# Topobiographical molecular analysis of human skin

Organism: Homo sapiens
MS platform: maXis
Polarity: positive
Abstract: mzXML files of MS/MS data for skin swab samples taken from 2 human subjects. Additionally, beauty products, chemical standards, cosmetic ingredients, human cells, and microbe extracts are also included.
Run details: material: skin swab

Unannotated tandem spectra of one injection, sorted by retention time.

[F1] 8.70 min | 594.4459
"Product m/z","Relative intensity"
"115.1151","37"
"173.1539","65"
"174.1569","57"
"227.1991","37"
"231.1968","47"
"238.1892","44"
"238.2536","52"
"255.1134","37"
"289.2334","46"
"298.7352","104"
"312.7596","44"
"338.1216","39"
"365.1384","55"
"393.8126","37"
"395.8194","36"
"405.3200","73"
"444.7921","41"
"487.3158","44"
"501.3325","36"
"568.9229","76"
"569.4339","98"
"572.4113","39"
"582.9526","88"
"583.4500","192"
"583.9580","57"
"584.4506","65"
"584.8696","39"
"590.3657","46"
"590.8889","98"
"591.3832","62"
"591.4605","999"
"591.8896","78"
"591.9642","942"
"592.3959","60"
"592.4656","706"
"594.4395","726"

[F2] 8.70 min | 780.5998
"Product m/z","Relative intensity"
"111.0440","70"
"115.1100","273"
"117.0909","228"
"159.1374","70"
"173.1102","74"
"173.1527","155"
"174.1529","103"
"197.1182","77"
"231.1988","74"
"233.1707","74"
"241.1996","92"
"281.9108","74"
"337.0986","81"
"363.2299","81"
"365.1372","107"
"373.8478","70"
"386.7780","88"
"389.2491","70"
"437.8922","70"
"459.7722","81"
"484.6642","77"
"583.3983","77"
"615.4942","81"
"628.8839","70"
"672.1785","88"
"743.8431","70"
"772.0638","88"
"772.5839","107"
"778.2358","81"
"780.5949","999"

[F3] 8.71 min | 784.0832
"Product m/z","Relative intensity"
"102.0571","88"
"114.9153","102"
"115.1093","199"
"117.0905","186"
"173.1539","141"
"175.1303","155"
"176.1447","119"
"231.1927","128"
"233.1761","133"
"269.7243","106"
"272.1984","119"
"289.2274","102"
"291.2284","97"
"327.7539","97"
"357.7865","102"
"365.1399","137"
"371.2329","102"
"372.9527","111"
"485.3446","106"
"543.3849","124"
"582.9012","102"
"621.4175","106"
"676.4636","124"
"691.3283","119"
"711.5106","93"
"765.8010","93"
"780.5920","836"
"781.1000","999"
"781.5894","778"
"781.7921","97"
"782.0923","570"
"782.3288","111"
"782.5730","150"

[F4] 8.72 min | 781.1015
"Product m/z","Relative intensity"
"115.1121","73"
"117.0902","98"
"141.1164","46"
"173.1541","119"
"175.1310","114"
"176.1376","44"
"217.1826","46"
"231.1990","79"
"233.1713","77"
"289.2313","46"
"291.2233","42"
"317.9514","42"
"327.7536","44"
"328.7442","46"
"349.2595","60"
"371.2372","44"
"379.2718","46"
"389.2526","65"
"424.3192","50"
"438.7200","46"
"487.3329","67"
"575.4876","42"
"582.3885","46"
"726.1149","46"
"747.2678","48"
"755.4315","44"
"759.5372","44"
"772.5704","104"
"775.0103","42"
"777.8079","50"
"778.5844","60"
"779.0782","50"
"781.0975","999"

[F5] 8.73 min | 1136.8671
"Product m/z","Relative intensity"
"115.1100","79"
"134.9455","48"
"159.1347","48"
"174.1527","50"
"217.1768","46"
"230.0818","53"
"231.1995","31"
"303.0492","50"
"373.2249","48"
"407.3066","36"
"463.3913","34"
"576.8000","55"
"654.8122","46"
"982.4804","46"
"1052.9099","50"
"1068.0017","53"
"1117.7473","43"
"1119.8223","36"
"1134.8179","31"
"1134.8678","79"
"1136.8527","999"

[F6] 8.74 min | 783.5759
"Product m/z","Relative intensity"
"101.0931","38"
"115.0733","64"
"115.1096","92"
"117.0908","82"
"146.1124","49"
"157.1245","42"
"173.1527","172"
"175.1325","94"
"231.1888","56"
"233.1772","71"
"269.8642","40"
"291.2111","40"
"309.2151","64"
"365.1276","78"
"390.7757","40"
"394.3367","42"
"402.7869","40"
"438.7988","38"
"445.3072","47"
"503.3210","44"
"565.1272","52"
"582.4022","38"
"684.5063","40"
"733.4940","49"
"772.0773","75"
"773.0853","63"
"773.5998","40"
"776.1908","42"
"780.5931","990"
"781.0953","999"
"781.5957","533"
"782.0066","42"
"783.5681","858"

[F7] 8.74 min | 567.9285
"Product m/z","Relative intensity"
"115.1096","737"
"117.0915","441"
"173.1519","999"
"174.1539","186"
"175.1317","241"
"208.1544","179"
"214.1501","234"
"231.1964","620"
"233.1758","813"
"234.1797","372"
"241.1950","276"
"261.1982","165"
"269.1722","193"
"269.7204","531"
"270.2241","276"
"270.7160","165"
"289.2361","276"
"298.7397","710"
"299.2419","427"
"299.7382","172"
"301.7179","317"
"327.7624","779"
"328.2603","517"
"328.7671","172"
"337.1113","165"
"348.2922","269"
"356.7774","276"
"385.7925","172"
"463.3605","207"
"464.4041","207"
"472.8782","186"
"485.3775","234"
"538.4282","241"
"565.4119","276"

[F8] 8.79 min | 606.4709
"Product m/z","Relative intensity"
"115.1105","77"
"117.0879","39"
"124.0784","26"
"173.1541","40"
"175.1297","45"
"231.1966","27"
"233.1694","42"
"241.1987","25"
"265.9667","28"
"272.2045","28"
"273.2125","27"
"278.7248","26"
"289.2291","28"
"298.7379","43"
"301.2027","28"
"311.2090","36"
"328.7512","29"
"330.7332","29"
"369.2561","28"
"448.9691","25"
"472.8658","52"
"540.9112","28"
"595.8924","30"
"597.9520","299"
"598.4561","165"
"598.9574","107"
"599.4609","40"
"600.4412","78"
"600.9312","57"
"606.4691","999"

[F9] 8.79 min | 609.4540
"Product m/z","Relative intensity"
"115.1113","118"
"117.0902","121"
"173.1527","172"
"233.1634","75"
"269.7171","166"
"270.2073","78"
"278.7314","82"
"291.2101","97"
"298.7388","121"
"299.2387","72"
"301.7318","72"
"311.2161","94"
"320.8542","75"
"327.7638","82"
"356.7841","72"
"386.8086","82"
"597.9516","359"
"598.4542","217"
"598.9498","100"
"600.4270","148"
"600.9319","115"
"601.4298","82"
"606.4679","809"
"606.9685","999"
"607.4684","616"

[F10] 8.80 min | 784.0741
"Product m/z","Relative intensity"
"117.0915","173"
"173.1527","213"
"185.1382","84"
"231.1925","246"
"232.1249","77"
"233.1733","187"
"269.7173","77"
"289.2405","84"
"291.2031","77"
"365.1293","330"
"366.1358","272"
"369.2676","84"
"387.2623","88"
"405.3149","92"
"465.3644","103"
"545.3629","84"
"679.4554","121"
"737.5012","99"
"751.8397","77"
"765.5412","95"
"772.0869","110"
"774.0693","81"
"780.5082","81"
"780.5889","701"
"780.8345","84"
"781.0933","999"
"781.5874","830"
"782.0895","404"
"784.0666","976"

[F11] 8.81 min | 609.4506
"Product m/z","Relative intensity"
"115.1113","87"
"116.1173","34"
"117.0899","94"
"173.1524","183"
"174.1558","44"
"175.1309","46"
"214.1530","58"
"231.1937","126"
"233.1738","92"
"234.1774","31"
"241.1982","52"
"269.7197","101"
"289.2354","48"
"290.2380","34"
"298.7362","35"
"299.2401","45"
"301.2153","47"
"327.7621","31"
"347.2809","38"
"369.2636","43"
"406.3322","40"
"597.9565","245"
"598.4570","260"
"598.9565","179"
"599.4613","75"
"600.4326","181"
"600.9336","44"
"601.4355","53"
"605.7910","32"
"606.4681","815"
"606.9698","999"
"607.4711","380"
"609.4460","942"

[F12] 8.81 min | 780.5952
"Product m/z","Relative intensity"
"115.1105","98"
"117.0914","130"
"118.0933","43"
"173.1542","154"
"174.1529","41"
"175.1296","76"
"185.1276","44"
"231.1604","39"
"231.1941","133"
"233.1739","63"
"261.1697","41"
"269.7144","44"
"273.1997","72"
"298.7455","41"
"365.1347","87"
"371.2354","57"
"372.2465","43"
"487.3229","48"
"506.0710","43"
"628.4750","39"
"701.4857","46"
"706.1430","44"
"737.5231","52"
"772.0536","44"
"772.1003","59"
"772.5800","41"
"774.5710","41"
"777.6997","57"
"780.5930","999"

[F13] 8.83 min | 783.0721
"Product m/z","Relative intensity"
"108.0835","54"
"115.0739","74"
"115.1088","155"
"117.0893","173"
"158.1030","56"
"173.1527","198"
"175.1321","103"
"231.1953","85"
"232.1968","72"
"233.1736","83"
"243.1732","54"
"257.2164","54"
"271.2313","49"
"285.1745","58"
"310.2523","54"
"335.7673","52"
"365.1377","171"
"371.2430","65"
"387.2742","49"
"509.4619","49"
"561.3979","54"
"571.8636","52"
"645.9290","52"
"686.5056","67"
"737.5106","115"
"772.0818","63"
"780.5143","61"
"780.5937","963"
"780.6843","61"
"781.0953","999"
"781.4955","67"
"783.0695","563"

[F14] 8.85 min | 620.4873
"Product m/z","Relative intensity"
"115.1107","35"
"117.0916","36"
"129.9892","49"
"167.1894","30"
"173.1543","72"
"209.0128","30"
"231.1928","35"
"272.2634","28"
"280.1836","43"
"291.2191","36"
"301.7109","29"
"309.2128","28"
"347.2740","34"
"355.2629","30"
"369.8521","28"
"473.8603","28"
"501.3196","28"
"592.5333","28"
"597.9466","43"
"608.9351","43"
"611.9657","85"
"612.4705","79"
"616.2822","30"
"616.9312","102"
"617.4281","77"
"617.9325","79"
"618.4233","91"
"618.7243","31"
"618.8907","32"
"620.4819","999"

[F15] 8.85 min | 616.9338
"Product m/z","Relative intensity"
"102.0951","129"
"115.1103","129"
"117.0907","196"
"173.1513","239"
"233.1726","245"
"243.0862","141"
"280.1736","129"
"291.2089","165"
"310.8617","129"
"365.1359","178"
"396.2734","141"
"445.8315","172"
"502.0705","159"
"510.8130","129"
"570.8223","123"
"597.9619","141"
"598.4717","129"
"608.4192","515"
"611.9686","490"
"612.4721","239"
"612.9199","227"
"613.4224","227"
"616.9266","999"

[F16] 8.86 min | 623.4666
"Product m/z","Relative intensity"
"115.1084","70"
"117.0884","47"
"173.1535","66"
"233.1739","47"
"290.7273","50"
"299.2364","43"
"351.2050","54"
"351.2832","50"
"363.2328","45"
"415.7780","45"
"424.3355","45"
"497.3638","45"
"597.9702","107"
"598.4609","68"
"599.4526","43"
"600.4268","50"
"600.9340","66"
"611.9631","184"
"612.0153","45"
"612.4680","130"
"618.6832","43"
"619.4031","54"
"620.4092","142"
"620.4836","807"
"620.6241","43"
"620.9031","105"
"620.9822","999"
"621.1484","41"
"621.4103","118"
"621.4851","545"
"621.7571","43"
"623.4614","493"

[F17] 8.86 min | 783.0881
"Product m/z","Relative intensity"
"101.0991","48"
"115.1103","199"
"116.1159","115"
"117.0903","98"
"157.1219","52"
"173.1534","163"
"185.1353","52"
"231.1942","67"
"233.1759","147"
"243.9456","50"
"269.7138","46"
"290.2495","46"
"311.2146","44"
"365.1372","109"
"366.1393","119"
"371.2413","44"
"474.8519","48"
"487.3267","80"
"563.3795","44"
"579.4858","44"
"612.4236","46"
"735.5952","44"
"772.5706","48"
"774.5444","71"
"774.5942","54"
"780.0743","46"
"780.2071","46"
"780.2736","52"
"780.5912","942"
"780.9204","46"
"781.0943","999"

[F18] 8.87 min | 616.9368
"Product m/z","Relative intensity"
"99.0823","64"
"115.1125","130"
"117.0910","99"
"159.1296","56"
"173.1518","158"
"231.1962","74"
"233.1736","74"
"234.1741","74"
"292.2211","59"
"337.1058","64"
"348.7320","66"
"377.7593","82"
"405.3089","61"
"501.3139","69"
"597.9445","61"
"597.9797","71"
"598.4416","56"
"608.4205","191"
"608.7790","66"
"608.9172","260"
"609.9261","135"
"611.9672","201"
"612.4689","122"
"613.4252","206"
"614.0024","59"
"614.1301","61"
"614.4085","59"
"616.9331","999"

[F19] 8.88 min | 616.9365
"Product m/z","Relative intensity"
"115.1106","49"
"117.0871","45"
"173.1537","82"
"231.1974","65"
"273.1603","27"
"309.2014","28"
"328.7697","29"
"351.2952","29"
"454.3104","28"
"597.9508","37"
"608.4177","124"
"608.9225","88"
"609.4163","40"
"611.9688","120"
"612.4756","130"
"613.4335","77"
"613.9235","64"
"613.9846","35"
"614.3495","36"
"614.4800","33"
"616.9335","999"

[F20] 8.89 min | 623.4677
"Product m/z","Relative intensity"
"115.0764","31"
"115.1118","120"
"117.0930","51"
"157.1173","32"
"173.1514","68"
"214.1609","41"
"231.1025","35"
"231.1918","49"
"289.2370","32"
"291.2130","40"
"298.7331","36"
"313.7610","39"
"337.3178","32"
"454.8572","41"
"597.9520","71"
"598.4526","40"
"598.8185","43"
"598.9543","39"
"599.8163","31"
"600.4476","55"
"600.9222","32"
"611.9709","127"
"612.4806","45"
"612.9684","41"
"619.1348","31"
"619.9122","84"
"620.4107","87"
"620.4805","899"
"620.9858","999"
"621.0917","39"
"621.4276","44"
"621.4869","507"
"623.4613","336"

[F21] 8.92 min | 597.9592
"Product m/z","Relative intensity"
"115.1102","310"
"116.1147","48"
"117.0900","181"
"173.1525","618"
"174.1562","50"
"175.1306","138"
"214.1533","119"
"231.1937","248"
"232.1959","80"
"233.1741","183"
"241.2007","68"
"243.1736","142"
"251.1814","40"
"269.7178","241"
"270.2197","100"
"272.1937","144"
"272.6971","89"
"289.2374","99"
"290.2385","56"
"291.2143","53"
"298.7397","216"
"299.2375","120"
"301.2171","76"
"301.7180","53"
"309.2253","67"
"327.7584","203"
"328.2624","93"
"330.2378","103"
"330.7371","42"
"347.2758","60"
"356.7879","75"
"357.2779","50"
"385.7997","39"
"405.3188","86"
"463.3628","45"
"597.9528","999"

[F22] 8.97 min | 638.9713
"Product m/z","Relative intensity"
"116.1094","149"
"129.9871","109"
"174.1475","126"
"177.1116","115"
"185.1302","138"
"214.1491","132"
"219.0472","132"
"231.1883","109"
"270.7274","121"
"298.7305","121"
"327.7698","161"
"329.1913","121"
"330.2310","121"
"337.1277","115"
"369.2707","115"
"371.2419","121"
"372.2423","121"
"385.8007","132"
"386.8049","126"
"416.7887","115"
"427.3059","126"
"455.7859","126"
"469.8747","155"
"544.1752","115"
"611.4091","115"
"626.9628","224"
"627.4683","115"
"628.4800","109"
"629.4419","270"
"630.4567","161"
"634.7102","121"
"635.4882","999"
"635.9899","402"
"636.4849","419"
"636.9916","190"
"638.9754","310"

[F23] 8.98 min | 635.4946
"Product m/z","Relative intensity"
"115.1108","44"
"173.1521","81"
"175.1406","42"
"234.1707","44"
"269.7179","73"
"284.2654","52"
"289.2308","46"
"292.2103","42"
"298.7397","75"
"310.8200","46"
"361.8553","46"
"385.8084","75"
"443.8528","42"
"510.8701","46"
"558.0416","42"
"597.9648","67"
"626.9778","184"
"627.1791","40"
"627.4748","169"
"627.9727","119"
"628.4756","40"
"629.4529","85"
"633.4214","75"
"635.4857","999"

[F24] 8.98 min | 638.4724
"Product m/z","Relative intensity"
"107.9668","99"
"115.1098","99"
"116.1118","63"
"174.1527","68"
"174.1737","68"
"226.9561","63"
"231.1931","110"
"233.1758","76"
"241.1993","60"
"261.2177","60"
"269.7314","60"
"283.2621","76"
"290.8870","60"
"298.7342","65"
"325.2711","63"
"328.2613","58"
"357.2733","60"
"385.3360","58"
"423.9219","60"
"429.3467","68"
"443.8361","63"
"624.1953","58"
"626.9760","160"
"627.4752","144"
"627.9673","92"
"628.4688","60"
"629.4674","154"
"629.9615","68"
"634.8654","65"
"635.4895","641"
"635.9222","65"
"635.9902","999"
"636.4899","243"
"636.6910","58"
"638.4669","905"

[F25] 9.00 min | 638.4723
"Product m/z","Relative intensity"
"115.1108","79"
"116.1096","28"
"117.0879","70"
"173.1517","145"
"174.1554","40"
"175.1345","47"
"231.1935","87"
"233.1737","69"
"243.1753","36"
"250.2000","26"
"283.2635","38"
"289.2397","32"
"328.2463","29"
"394.8031","29"
"463.3469","31"
"626.9720","107"
"627.4758","136"
"627.9766","96"
"629.4492","74"
"629.9407","70"
"629.9734","42"
"635.4861","836"
"635.9007","27"
"635.9892","999"
"636.4919","475"
"638.4661","798"

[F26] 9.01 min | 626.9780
"Product m/z","Relative intensity"
"115.1105","343"
"117.0868","128"
"165.8989","98"
"173.1511","762"
"174.1557","128"
"231.1921","139"
"233.1749","343"
"243.1765","91"
"261.2015","98"
"269.7182","343"
"270.2150","277"
"272.1718","91"
"272.1992","153"
"289.2375","98"
"291.2155","164"
"291.8643","95"
"292.2108","95"
"298.7401","128"
"301.2183","157"
"327.7659","215"
"328.2519","91"
"330.2332","131"
"356.7735","171"
"357.2818","186"
"366.3012","91"
"387.2702","120"
"405.3137","102"
"407.2917","131"
"422.3513","102"
"483.8409","98"
"530.9263","91"
"568.9480","91"
"617.4184","91"
"623.4437","124"
"624.7863","91"
"626.9758","999"

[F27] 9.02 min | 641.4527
"Product m/z","Relative intensity"
"115.1098","43"
"116.1139","30"
"173.1501","29"
"214.1494","43"
"231.1958","34"
"233.1747","27"
"272.1996","31"
"283.2627","28"
"289.2363","24"
"291.2136","23"
"301.2120","73"
"301.7206","39"
"302.2146","30"
"359.7668","29"
"371.2340","22"
"427.3082","25"
"487.3219","30"
"621.4381","31"
"629.4500","74"
"629.9551","35"
"630.4553","35"
"637.9651","775"
"638.4673","999"
"638.9677","416"
"639.4692","204"
"641.4493","260"

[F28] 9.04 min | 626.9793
"Product m/z","Relative intensity"
"101.0964","80"
"115.1113","292"
"117.0892","93"
"159.1349","58"
"173.1517","705"
"174.1553","112"
"175.1292","132"
"214.1576","78"
"231.1943","265"
"232.1976","107"
"233.1746","158"
"241.2024","112"
"250.2045","62"
"268.2208","67"
"269.7192","314"
"270.2216","188"
"270.7198","65"
"272.1927","93"
"289.2351","65"
"290.2339","60"
"290.2804","57"
"291.2180","115"
"298.7359","163"
"299.2362","67"
"301.2140","73"
"327.7611","88"
"330.2331","87"
"330.7386","70"
"356.7805","88"
"386.3060","62"
"405.3171","60"
"414.8167","72"
"429.2806","52"
"623.4678","68"
"625.4713","67"
"626.9761","999"

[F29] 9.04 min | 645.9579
"Product m/z","Relative intensity"
"115.0708","106"
"115.1070","101"
"117.0910","585"
"173.1556","282"
"175.1354","111"
"225.0553","101"
"249.1435","101"
"305.1364","151"
"328.0956","106"
"336.2740","106"
"365.1228","96"
"366.1340","96"
"367.7411","96"
"436.8564","111"
"481.3254","116"
"487.3285","106"
"609.3385","96"
"609.7901","106"
"611.4263","96"
"626.9739","166"
"627.9761","136"
"637.4266","136"
"637.6437","121"
"640.9858","525"
"641.0521","96"
"641.9447","177"
"642.9563","96"
"643.3881","136"
"644.1342","96"
"645.9537","999"

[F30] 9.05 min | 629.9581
"Product m/z","Relative intensity"
"115.1111","390"
"116.1114","72"
"117.0900","215"
"173.1527","771"
"175.1325","216"
"231.1940","427"
"233.1732","374"
"234.1763","66"
"241.1989","147"
"243.1761","312"
"244.1783","102"
"250.2017","102"
"269.7180","212"
"270.2231","111"
"270.7195","78"
"272.1933","138"
"289.2350","126"
"291.2158","80"
"298.7378","114"
"299.2403","161"
"301.2167","137"
"301.7169","102"
"327.7613","236"
"328.2602","102"
"347.2754","72"
"349.2597","69"
"359.2549","105"
"386.7989","108"
"405.3220","75"
"417.2985","80"
"463.3649","120"
"559.3805","68"
"626.9759","711"
"627.4767","999"
"627.9794","392"
"629.9564","248"

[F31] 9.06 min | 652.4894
"Product m/z","Relative intensity"
"115.1104","35"
"117.0887","55"
"159.1414","57"
"161.1325","32"
"173.1526","130"
"174.1582","32"
"217.0775","34"
"231.1903","95"
"233.1745","47"
"307.9145","32"
"311.2763","35"
"337.1048","129"
"347.2972","38"
"353.1984","32"
"365.1385","40"
"370.7904","35"
"411.3680","32"
"481.8802","34"
"541.6512","38"
"583.4714","38"
"627.4686","46"
"628.0319","34"
"630.4506","35"
"640.9913","77"
"641.4896","54"
"646.5062","34"
"648.3931","43"
"648.4302","55"
"648.9330","107"
"649.4346","92"
"649.5039","999"
"649.9282","47"
"650.0039","799"
"650.3031","49"
"650.5090","461"
"652.4821","415"

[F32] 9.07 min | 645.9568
"Product m/z","Relative intensity"
"107.9649","50"
"115.1078","63"
"117.0881","90"
"173.1526","212"
"231.1966","135"
"251.1594","45"
"298.7283","43"
"405.3192","64"
"627.4891","93"
"637.4354","104"
"637.9424","72"
"638.4330","53"
"639.7898","43"
"640.9896","148"
"641.4843","74"
"641.9393","156"
"642.4530","226"
"642.7099","43"
"642.9444","95"
"642.9871","56"
"643.4379","56"
"643.4902","66"
"643.9536","53"
"645.9534","999"

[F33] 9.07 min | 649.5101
"Product m/z","Relative intensity"
"115.1100","76"
"173.1514","66"
"174.1517","27"
"175.1266","19"
"231.1954","58"
"251.1860","26"
"289.2360","21"
"337.1063","62"
"338.1141","21"
"347.2761","19"
"565.8090","21"
"626.9683","26"
"637.4406","40"
"637.9540","30"
"640.9900","84"
"641.4960","35"
"645.9566","179"
"646.4583","129"
"646.9485","102"
"647.4177","48"
"647.4553","84"
"647.9576","29"
"649.5051","999"

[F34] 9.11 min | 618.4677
"Product m/z","Relative intensity"
"115.1114","339"
"116.1163","79"
"117.0905","626"
"173.1530","999"
"174.1549","154"
"175.1317","311"
"176.1356","51"
"177.1375","48"
"215.1598","57"
"231.1584","66"
"231.1933","445"
"232.1949","82"
"232.9465","49"
"233.0740","53"
"233.1733","439"
"249.2078","59"
"261.2013","97"
"289.2355","99"
"290.2315","57"
"291.2151","293"
"292.2154","84"
"346.7817","64"
"349.2575","207"
"350.2633","124"
"407.2935","145"
"408.2976","53"
"425.3020","53"
"465.3468","95"
"481.3805","51"
"503.3568","77"
"523.3931","79"
"524.3813","68"
"581.4160","106"
"615.9346","59"
"616.4360","71"
"618.4600","49"

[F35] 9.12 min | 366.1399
"Product m/z","Relative intensity"
"98.0678","100"
"118.9222","90"
"129.9864","124"
"184.8851","62"
"243.1044","124"
"244.1043","90"
"366.1390","999"

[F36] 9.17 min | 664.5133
"Product m/z","Relative intensity"
"107.9626","83"
"115.1116","141"
"141.1139","76"
"162.9112","76"
"173.1530","126"
"175.1276","79"
"175.1589","69"
"231.0719","76"
"234.1732","72"
"298.7381","133"
"310.8443","72"
"337.1030","79"
"337.2697","76"
"345.1803","69"
"348.2790","94"
"356.7749","69"
"372.2497","72"
"394.8225","90"
"431.8011","69"
"470.8099","94"
"484.3481","69"
"505.8242","72"
"582.7500","72"
"593.3033","83"
"643.4147","69"
"655.9960","130"
"656.4915","130"
"658.9595","76"
"660.1339","79"
"660.4557","79"
"661.1303","83"
"661.4609","97"
"661.9894","83"
"664.5087","999"

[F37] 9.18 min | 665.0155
"Product m/z","Relative intensity"
"99.0466","63"
"108.0824","65"
"115.1122","106"
"117.0906","126"
"173.1570","104"
"174.1630","63"
"233.1770","68"
"269.7165","53"
"272.1945","68"
"283.2630","73"
"297.2827","60"
"298.7448","114"
"309.2847","75"
"316.1879","56"
"354.8434","60"
"367.2681","60"
"567.2889","58"
"570.4044","63"
"604.0831","56"
"612.6451","65"
"642.8043","58"
"655.9997","208"
"656.4979","70"
"657.0039","94"
"657.4883","53"
"657.9949","60"
"658.4711","138"
"659.9803","82"
"663.1150","70"
"663.4875","60"
"665.0112","999"

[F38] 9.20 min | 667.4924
"Product m/z","Relative intensity"
"115.1117","63"
"117.0893","91"
"159.1347","34"
"173.1525","135"
"175.1313","36"
"203.1594","32"
"215.1599","32"
"231.1966","89"
"233.1737","98"
"251.1786","42"
"269.7168","42"
"283.2683","35"
"291.2183","39"
"298.7386","68"
"299.2575","32"
"330.2468","40"
"371.2292","40"
"405.3320","37"
"429.2835","33"
"503.3474","38"
"655.9938","121"
"656.5041","109"
"656.9946","57"
"658.4810","73"
"658.9775","30"
"659.4783","36"
"664.5090","988"
"664.7935","33"
"665.0119","999"
"665.1526","41"
"665.5126","415"
"667.4905","746"

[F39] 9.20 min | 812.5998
"Product m/z","Relative intensity"
"116.1139","53"
"117.0893","58"
"159.1397","73"
"173.1517","185"
"175.1320","50"
"193.1576","50"
"231.1927","115"
"233.1726","113"
"253.1829","58"
"298.7349","58"
"356.7827","55"
"357.7937","75"
"373.2326","58"
"388.7625","50"
"454.7805","53"
"457.6979","60"
"482.3728","53"
"505.3464","50"
"583.0961","50"
"669.9478","88"
"801.0815","100"
"801.5966","58"
"808.9427","53"
"809.6145","999"
"810.1177","796"
"810.2419","50"
"810.6207","481"
"810.7112","120"
"812.5908","593"

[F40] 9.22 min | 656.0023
"Product m/z","Relative intensity"
"107.9690","122"
"115.1092","230"
"117.0893","161"
"173.1510","226"
"195.0968","88"
"231.1985","165"
"233.1761","134"
"241.2016","157"
"269.7194","88"
"270.2174","100"
"271.1463","84"
"272.1895","176"
"290.7346","84"
"291.2201","130"
"298.7459","157"
"307.2517","84"
"327.7616","180"
"328.3875","96"
"330.2289","96"
"338.0995","107"
"347.2780","80"
"356.7824","165"
"357.2750","96"
"357.7825","103"
"361.6665","84"
"385.7904","161"
"405.3172","84"
"407.3023","111"
"415.8315","84"
"463.3567","88"
"464.3833","103"
"480.4019","88"
"580.3918","84"
"653.4243","80"
"655.9965","999"
